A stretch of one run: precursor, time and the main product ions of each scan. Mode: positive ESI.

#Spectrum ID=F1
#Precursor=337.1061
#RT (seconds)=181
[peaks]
(137.062,9%);
(145.029,12%);
(149.059,8%);
(189.093,9%);
(194.216,10%);
(213.053,8%);
(305.088,12%);
(309.118,8%);
(317.065,18%);
(337.104,100%)

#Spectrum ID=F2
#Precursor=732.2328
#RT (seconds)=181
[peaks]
(153.053,52%);
(167.070,34%);
(209.081,100%);
(307.091,32%);
(339.094,41%);
(339.118,42%);
(341.132,25%);
(369.133,38%);
(371.111,41%);
(401.123,53%)

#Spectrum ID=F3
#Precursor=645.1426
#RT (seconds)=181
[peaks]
(137.056,7%);
(167.067,7%);
(175.037,8%);
(205.048,7%);
(317.070,8%);
(329.081,16%);
(338.041,9%);
(501.098,8%);
(603.297,11%);
(645.138,100%)

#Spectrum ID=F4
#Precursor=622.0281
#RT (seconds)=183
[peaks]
(127.041,5%);
(137.059,4%);
(207.070,4%);
(305.079,5%);
(317.065,29%);
(318.070,4%);
(395.143,3%);
(455.987,4%);
(540.008,8%);
(622.028,100%)

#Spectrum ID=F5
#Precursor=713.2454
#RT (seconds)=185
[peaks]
(177.054,59%);
(201.054,67%);
(207.063,52%);
(305.083,51%);
(325.109,85%);
(337.109,75%);
(338.111,46%);
(355.117,100%);
(356.122,43%);
(517.169,70%)

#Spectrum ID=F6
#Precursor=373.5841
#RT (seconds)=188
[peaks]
(147.042,11%);
(152.986,9%);
(153.018,43%);
(177.000,9%);
(203.018,9%);
(221.032,13%);
(237.031,17%);
(273.076,100%);
(274.075,11%);
(365.070,11%)

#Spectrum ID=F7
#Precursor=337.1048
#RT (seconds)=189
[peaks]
(147.087,4%);
(175.046,5%);
(177.056,9%);
(220.941,4%);
(240.046,5%);
(299.039,4%);
(305.093,10%);
(308.103,5%);
(328.190,5%);
(337.105,100%)

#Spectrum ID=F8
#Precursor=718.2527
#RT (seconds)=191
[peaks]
(137.060,9%);
(151.038,14%);
(177.055,6%);
(191.070,34%);
(209.081,100%);
(210.085,14%);
(355.118,7%);
(387.144,81%);
(388.148,17%);
(417.152,7%)

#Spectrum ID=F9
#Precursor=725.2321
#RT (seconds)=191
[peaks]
(127.038,10%);
(175.037,5%);
(177.057,6%);
(207.071,5%);
(271.060,100%);
(272.063,17%);
(273.075,12%);
(355.117,6%);
(367.126,6%);
(723.214,27%)

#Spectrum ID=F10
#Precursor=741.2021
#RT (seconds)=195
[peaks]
(177.055,59%);
(201.054,35%);
(207.066,37%);
(305.077,41%);
(325.104,21%);
(337.106,93%);
(355.118,100%);
(356.124,20%);
(385.127,17%);
(739.190,20%)

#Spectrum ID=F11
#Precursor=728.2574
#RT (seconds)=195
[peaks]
(153.055,74%);
(175.040,40%);
(207.066,29%);
(293.080,30%);
(325.109,29%);
(365.104,26%);
(468.130,31%);
(500.159,36%);
(513.165,27%);
(530.169,100%)

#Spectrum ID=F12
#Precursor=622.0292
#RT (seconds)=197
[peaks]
(147.066,4%);
(177.056,4%);
(195.028,4%);
(207.064,23%);
(317.067,7%);
(317.102,21%);
(351.961,4%);
(463.162,4%);
(477.995,5%);
(622.028,100%)

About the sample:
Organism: Citrus sinensis
Instrument: maXis 4G
Preparation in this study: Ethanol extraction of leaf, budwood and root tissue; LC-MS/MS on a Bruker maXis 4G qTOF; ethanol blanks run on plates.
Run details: extract: ethanol; material: Budwood; genotype: rootstock 897 (Cleo x Flying Dragon Trifoliate); setting: orchard grove; strain: Ruby Red scion; disease rating: 1; health: Non-Survivor
Study: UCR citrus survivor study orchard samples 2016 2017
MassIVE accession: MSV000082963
